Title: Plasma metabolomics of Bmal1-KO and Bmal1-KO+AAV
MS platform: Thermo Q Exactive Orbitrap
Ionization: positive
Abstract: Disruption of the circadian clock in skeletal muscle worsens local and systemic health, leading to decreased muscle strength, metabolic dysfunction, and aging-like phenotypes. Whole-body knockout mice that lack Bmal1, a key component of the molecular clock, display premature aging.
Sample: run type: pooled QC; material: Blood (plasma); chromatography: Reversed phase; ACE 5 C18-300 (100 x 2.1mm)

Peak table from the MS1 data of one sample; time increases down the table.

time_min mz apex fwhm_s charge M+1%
10.68 294.154 6.7e4 3 - -
10.68 237.109 6.3e4 4 - -
10.68 157.050 5.4e4 3 - -
10.69 203.091 1.2e5 3 1 11
10.69 167.143 6.1e4 7 - -
10.69 181.122 9.4e4 5 1 13
10.69 322.185 6.9e4 3 1 18
10.70 267.192 8.3e4 3 1 14
10.70 227.200 8.3e4 3 1 17
10.70 149.132 2.5e4 7 - -
10.71 173.117 4.3e4 5 - -
10.71 111.044 2.8e4 3 - -
10.72 81.521 1.8e5 3 - -
10.72 73.532 5.6e4 10 - -
10.73 266.172 1.3e5 3 1 16
10.73 169.122 2.0e5 6 1 11
10.73 131.533 5.9e4 2 - -
10.73 187.132 5.4e4 4 - -
10.75 193.120 5.9e4 4 - -
10.75 311.146 4.5e4 3 - -
10.75 246.169 3.4e4 3 - -
10.77 427.265 3.9e4 3 1 29
10.77 79.018 7.6e4 2 - -
10.80 81.521 1.6e5 3 - -
10.80 363.176 2.5e4 3 - -
10.81 247.226 2.6e4 3 - -
10.82 227.163 1.5e5 3 1 14
10.82 79.018 8.3e4 6 - -
10.82 230.174 5.9e4 4 - -
10.86 255.158 4.2e4 4 - -
10.86 90.507 3.5e4 7 - -
10.86 214.179 2.6e4 13 - -
10.87 208.039 5.7e4 1 - -
10.87 191.164 4.3e4 3 - -
10.87 236.161 2.5e4 12 - -
10.88 73.532 5.1e4 5 - -
10.88 114.558 3.6e4 1 - -
10.89 226.951 3.2e4 48 - -
10.89 167.070 4.5e4 4 - -
10.90 215.127 5.9e4 9 1 10
10.91 185.023 3.4e4 124 - -
10.91 205.143 2.8e4 4 - -
10.92 205.195 2.4e4 3 - -
10.94 223.130 6.9e4 3 - -
10.94 166.112 2.1e4 7 - -
10.95 275.257 2.3e4 3 - -
10.96 90.507 2.9e4 2 - -
10.96 79.018 8.4e4 43 - -
10.96 73.532 5.0e4 6 - -
10.97 235.130 6.0e4 4 - -
10.97 91.028 5.2e4 63 - -
10.98 90.507 2.8e4 2 - -
10.98 268.224 7.9e4 3 1 19
10.99 197.117 5.5e4 4 1 19
11.00 109.065 6.7e4 5 - -
11.00 343.114 4.0e4 3 - -
11.01 327.140 8.5e4 3 1 18
11.01 216.159 3.9e4 6 - -
11.01 339.140 2.3e4 10 - -
11.01 220.934 2.1e4 53 - -
11.02 202.216 1.6e5 3 1 14
11.02 199.132 1.0e5 8 1 13
11.02 221.114 3.7e4 6 - -
11.02 90.507 2.8e4 2 - -
11.03 111.522 2.5e4 11 - -
11.04 81.521 1.7e5 3 - -
11.05 90.507 3.1e4 4 - -
11.05 201.148 9.9e4 3 1 11
11.06 113.036 2.9e4 86 - -
11.07 203.052 5.2e4 3 - -
11.08 311.127 4.0e4 3 - -
11.08 131.084 2.1e4 3 - -
11.08 255.063 2.1e4 4 - -
11.08 135.560 2.1e5 3 - -
11.08 102.536 1.5e5 216 - -
11.08 147.068 9.3e4 3 - -
11.08 127.571 5.7e4 3 - -
11.08 124.052 4.3e4 3 - -
11.08 199.107 4.2e4 3 - -
11.08 139.079 2.6e4 3 - -
11.08 352.153 2.4e4 3 - -
11.08 169.062 2.2e4 3 - -
11.09 276.117 1.3e5 3 1 13
11.09 507.264 9.4e4 2 1 27
11.09 529.246 4.4e4 2 - -
11.09 277.211 3.7e4 2 - -
11.09 344.103 3.2e4 3 - -
11.10 126.554 6.0e4 3 - -
11.10 83.038 3.9e4 64 - -
11.11 341.156 2.5e4 3 - -
11.11 163.075 7.6e4 5 - -
11.11 169.158 6.4e4 3 - -
11.11 187.133 4.8e4 5 - -
11.11 208.039 4.2e4 2 - -
11.11 187.169 4.0e4 3 - -
11.11 172.141 3.5e4 5 - -
11.11 154.130 2.4e4 9 - -
11.12 249.205 4.6e4 3 - -
11.12 472.347 2.1e4 3 - -
11.13 261.109 9.2e4 4 1 14
11.13 313.236 6.6e4 3 1 21
11.13 295.226 1.9e5 3 1 19
11.13 353.229 8.1e4 3 1 25
11.13 262.237 7.5e4 3 1 16
11.13 215.110 3.7e4 3 - -
11.15 193.120 4.9e4 4 - -
11.16 167.143 7.7e4 7 1 13
11.16 90.507 2.8e4 5 - -
11.16 133.101 5.0e4 5 - -
11.16 176.083 2.6e4 2 - -
11.19 81.521 1.6e5 2 - -
11.19 213.148 1.4e5 6 1 12
11.21 235.130 6.6e4 3 1 18
11.21 230.174 6.6e4 4 1 17
11.21 253.104 5.4e4 4 1 21
11.22 81.521 1.4e5 1 - -
11.22 258.206 2.7e4 4 - -
11.23 248.149 3.4e4 3 - -
11.24 261.109 1.7e5 3 1 14
11.24 336.201 2.3e4 4 - -
11.24 415.193 2.2e4 4 - -
11.24 239.127 8.4e4 4 1 15
11.24 341.156 4.3e4 4 - -
11.24 357.130 2.3e4 4 - -
11.25 313.236 1.0e5 3 1 22
11.25 353.229 9.9e4 3 1 21
11.25 295.226 8.5e4 3 1 22
11.25 427.266 4.3e4 5 1 21
11.25 348.273 2.1e4 3 - -
11.26 81.521 1.6e5 3 - -
11.26 265.140 3.3e4 3 - -
11.26 243.158 1.0e5 3 1 14
11.26 181.158 7.2e4 3 1 16
11.26 90.507 3.3e4 8 - -
11.26 200.172 3.0e4 5 - -
11.27 177.127 3.9e4 3 - -
11.27 327.140 1.6e5 3 1 17
11.27 155.143 1.0e5 8 1 11
11.27 350.216 2.8e4 3 1 29
11.27 163.148 2.7e4 3 - -
11.27 343.188 2.4e4 3 - -
11.27 111.522 2.3e4 11 - -
11.28 207.135 1.4e5 3 1 14
11.28 343.114 7.0e4 4 1 16
11.28 322.185 5.1e4 3 1 24
11.28 385.182 4.4e4 4 - -
11.28 163.039 2.9e4 3 - -
11.28 177.163 8.2e4 3 1 16
11.28 202.180 5.7e4 3 - -
11.28 244.226 4.0e4 3 - -
11.29 195.174 1.3e5 3 1 16
11.30 165.127 2.9e4 6 - -
11.31 151.148 2.4e4 8 - -
11.33 257.247 2.8e4 3 - -
11.34 297.240 2.4e4 3 - -
11.34 81.521 1.5e5 3 - -
11.34 269.174 3.9e4 4 - -
11.35 229.180 2.3e4 4 - -
11.36 223.063 7.2e4 3 - -
11.36 357.130 2.8e4 4 - -
11.36 312.140 2.6e4 3 - -
11.37 134.045 1.2e5 3 - -
11.37 185.190 7.6e4 3 - -
11.37 341.156 5.4e4 4 - -
11.37 220.934 2.2e4 35 - -
11.38 223.132 8.6e4 3 - -
11.38 97.101 2.9e4 5 - -
11.38 203.200 1.4e5 3 1 14
11.39 336.201 2.7e4 3 - -
11.40 81.521 1.7e5 2 - -
11.40 183.138 1.3e5 7 - -
11.41 81.521 1.5e5 2 - -
11.41 221.190 2.6e4 3 - -
11.42 203.179 2.6e4 3 - -
11.47 81.521 1.5e5 3 - -
11.48 201.184 2.2e5 3 1 13
11.48 285.130 2.3e4 4 - -
11.48 134.045 1.1e5 3 - -
11.48 201.112 2.7e4 9 - -
11.49 81.521 1.7e5 3 - -
11.49 237.146 1.7e5 3 - -
11.49 165.163 2.9e4 5 - -
11.51 251.181 5.1e4 13 - -
11.51 268.187 2.7e4 13 - -
11.51 267.156 2.5e4 37 - -
11.52 266.151 7.8e4 14 - -
11.53 376.201 9.2e4 3 1 25
11.54 247.226 4.9e4 3 - -
11.54 269.208 4.7e4 3 - -
11.55 281.172 2.8e4 8 - -
11.56 81.521 1.7e5 4 - -
11.56 90.507 3.9e4 6 - -
11.56 331.247 2.7e4 3 - -
11.57 225.196 6.5e4 3 - -
11.60 317.195 2.5e4 3 - -
11.60 223.096 7.6e4 4 1 15
11.62 81.521 1.7e5 6 - -
11.63 301.074 9.4e4 3 1 21
11.65 244.190 5.4e4 5 - -
11.67 227.163 1.6e5 3 1 14
11.67 115.112 6.6e4 11 - -
11.67 249.145 6.4e4 4 1 15
11.67 343.295 6.0e4 3 1 17
11.67 172.169 3.2e4 4 - -
11.67 544.339 2.6e4 22 1 35
11.67 365.277 2.4e4 3 - -
11.68 257.174 3.2e4 4 - -
11.69 251.126 4.1e4 4 - -
11.69 111.522 2.3e4 20 - -
11.70 167.143 1.5e5 4 1 14
11.70 207.135 1.3e5 4 1 12
11.70 195.137 8.7e4 5 1 15
11.70 90.507 3.2e4 13 - -
11.70 158.040 2.5e4 96 - -
11.71 267.096 3.0e4 3 - -
11.71 530.388 2.9e4 3 - -
11.71 111.541 8.3e4 255 - -
11.71 272.221 3.7e4 3 - -
11.71 398.310 2.9e4 3 - -
11.71 486.363 2.8e4 3 - -
11.71 574.415 2.2e4 3 - -
11.72 442.336 2.8e4 3 - -
11.73 151.075 1.3e5 4 1 9
11.73 81.521 1.6e5 4 - -
11.76 91.028 5.5e4 97 - -
11.78 177.127 2.8e4 3 - -
11.79 255.231 5.0e4 4 - -
11.80 81.521 1.6e5 2 - -
11.80 257.174 7.9e4 3 1 16
11.81 81.070 1.4e5 4 1 7
11.81 295.225 1.3e5 4 1 20
11.81 221.116 4.7e4 4 - -
11.81 283.189 2.3e4 4 - -
11.81 253.106 2.8e4 4 - -
11.83 353.229 1.3e5 4 1 19
11.83 313.236 1.1e5 4 1 21
11.84 255.158 2.1e5 3 1 18
11.84 272.185 9.3e4 3 1 15
11.84 79.018 7.2e4 63 - -
11.84 170.125 2.6e4 5 - -
11.85 81.521 1.5e5 2 - -
11.85 258.205 2.3e4 8 - -
11.86 225.148 6.1e4 4 1 14
11.87 235.130 3.7e4 6 - -
11.87 89.507 3.2e4 64 - -
11.87 230.174 4.4e4 6 - -
11.91 229.125 2.2e4 3 - -
11.91 73.532 5.7e4 59 - -
11.93 243.195 4.0e4 4 - -
11.94 502.292 7.6e4 5 - -
11.94 265.177 4.2e4 3 - -
11.95 111.522 2.3e4 11 - -
11.95 503.295 2.1e4 5 - -
11.96 81.521 1.4e5 2 - -
11.99 304.175 7.3e4 3 1 20
11.99 244.190 5.0e4 8 - -
11.99 309.130 4.7e4 3 - -
11.99 287.148 2.2e4 3 - -
12.03 81.521 1.4e5 2 - -
12.03 201.184 6.9e4 7 1 13
12.03 222.155 2.5e4 5 - -
12.03 216.195 4.2e4 3 - -
12.05 81.521 1.5e5 2 - -
12.06 207.135 6.0e4 5 - -
12.07 214.089 2.0e5 3 1 13
12.07 73.532 5.4e4 4 - -
12.08 307.096 2.7e4 3 - -
12.10 249.184 2.9e4 4 - -
12.11 81.521 1.6e5 2 - -
12.11 478.292 2.9e4 5 - -
12.12 389.313 1.0e5 4 1 30
12.12 520.339 3.7e4 14 - -
12.13 90.507 3.4e4 36 - -
12.13 177.127 2.8e4 5 - -
12.14 258.205 3.3e4 5 - -
12.14 165.163 2.4e4 20 - -
12.14 208.039 5.3e4 4 - -
12.14 223.169 5.0e4 12 - -
12.15 211.132 9.9e4 3 1 14
12.15 216.195 4.4e4 3 - -
12.15 241.179 1.3e5 3 1 14
12.15 121.101 7.1e4 8 - -
12.15 251.162 5.4e4 3 - -
12.15 233.114 4.3e4 3 - -
12.15 190.107 2.7e4 3 - -
12.15 271.190 2.7e4 3 - -
12.15 151.148 2.6e4 5 - -
12.15 102.532 2.4e4 45 - -
12.15 190.098 2.4e4 3 - -
12.16 81.521 2.0e5 3 - -
12.16 95.044 1.2e5 299 - -
12.16 104.030 4.6e4 109 - -
12.16 193.973 2.7e4 154 - -
12.17 172.169 6.8e4 4 - -
12.18 279.192 2.4e4 11 - -
12.20 318.299 5.3e4 3 1 22
12.23 73.532 5.9e4 97 - -
12.24 81.521 1.5e5 5 - -
12.26 186.221 2.2e4 3 - -
12.27 183.138 1.1e5 25 1 11
12.27 229.179 7.8e4 4 1 14
12.27 209.189 5.5e4 6 1 15
12.27 544.404 2.8e4 3 1 30
12.27 297.205 2.3e4 6 - -
12.27 239.200 2.3e4 4 - -
12.28 277.179 1.6e5 3 1 17
12.28 262.143 5.4e4 3 - -
12.28 179.106 5.2e4 5 - -
12.28 219.137 1.4e5 3 1 16
12.28 181.085 1.3e5 4 1 10
12.29 328.211 2.4e4 3 - -
12.29 500.378 3.5e4 3 1 30
12.31 149.132 3.1e4 5 - -
12.31 167.143 1.5e5 5 1 15
12.31 271.190 7.5e4 3 1 14
12.31 186.156 4.8e4 5 - -
12.31 263.161 3.8e4 5 - -
12.31 456.352 3.0e4 3 - -
12.32 81.521 1.6e5 2 - -
12.32 111.522 2.2e4 4 - -
12.32 293.172 3.1e4 6 - -
12.33 216.195 3.4e4 3 - -
12.34 333.166 4.2e4 3 - -
12.34 412.326 3.3e4 3 - -
12.35 227.200 8.0e4 4 1 13
12.35 376.201 4.9e4 5 - -
12.36 368.300 4.0e4 3 1 21
12.37 209.153 1.6e5 5 1 14
12.37 309.168 2.5e4 3 - -
12.37 317.135 2.3e4 3 - -
12.38 135.117 8.2e4 5 1 12
12.38 324.274 2.1e4 3 - -
12.41 81.521 1.5e5 4 - -
12.42 219.195 2.4e4 3 - -
12.43 215.200 2.9e4 4 - -
12.45 283.189 3.6e4 5 - -
12.45 244.263 4.1e4 3 - -
12.45 217.122 3.6e4 3 - -
12.46 288.252 5.6e4 3 1 17
12.48 81.521 1.6e5 2 - -
12.49 272.258 1.9e5 3 1 17
12.51 181.158 9.0e4 5 1 14
12.52 250.999 7.4e4 3 - -
12.52 255.195 5.9e4 5 - -
12.52 252.996 5.3e4 3 - -
12.52 352.983 2.8e4 3 - -
12.52 374.062 2.8e4 3 - -
12.52 331.001 1.5e5 4 1 9
12.52 348.989 8.6e4 3 - -
12.53 350.986 7.2e4 3 - -
12.53 98.984 2.9e4 3 - -
12.53 129.127 1.5e5 4 1 8
12.53 372.065 2.5e4 3 - -
12.56 89.507 4.4e4 51 - -
12.56 111.522 2.1e4 11 - -
12.57 544.339 2.3e4 7 - -
12.57 208.039 5.2e4 1 - -
12.57 213.221 4.7e4 3 - -
12.57 200.237 4.0e4 3 - -
12.58 231.231 1.1e5 3 1 16
12.58 245.078 1.7e5 3 1 13
12.62 180.080 2.8e4 5 - -
12.62 273.205 1.3e5 3 1 16
12.63 211.205 6.3e4 3 - -
12.63 251.199 3.5e4 8 - -
12.64 195.137 7.3e4 5 - -
12.65 288.252 9.5e4 3 1 19
12.65 310.234 8.6e4 3 1 16
12.65 258.278 4.0e4 3 - -
12.67 297.240 2.6e4 4 - -
12.67 275.257 2.3e4 3 - -
12.69 81.521 1.7e5 3 - -
12.69 371.328 2.5e4 3 - -
12.70 243.195 1.3e5 3 1 12
12.70 214.188 3.5e4 4 - -
12.74 209.153 1.5e5 3 1 14
12.74 193.122 7.7e4 4 - -
12.75 111.117 1.7e5 4 1 10
12.75 200.172 5.9e4 5 - -
12.75 217.179 3.6e4 4 - -
12.75 258.278 3.5e4 3 - -
12.76 81.521 1.4e5 3 - -
12.76 257.114 1.1e5 3 1 22
12.77 241.143 2.6e4 4 - -
12.78 311.269 2.8e4 3 - -
12.80 256.263 1.3e5 4 1 19
12.80 285.205 5.0e4 4 - -
12.82 209.189 4.0e4 3 - -
12.82 123.049 3.0e4 14 - -
12.83 558.420 2.8e4 3 - -
12.83 198.185 3.2e4 3 - -
12.84 283.262 2.1e4 4 - -
12.85 241.227 4.3e4 3 - -
12.86 244.226 3.3e4 3 - -
12.87 514.394 3.4e4 3 - -
12.87 186.185 2.9e4 3 - -
12.87 111.522 2.4e4 2 - -
12.88 277.177 3.3e4 6 - -
12.88 241.216 3.0e4 5 - -
12.89 219.195 5.9e4 3 - -
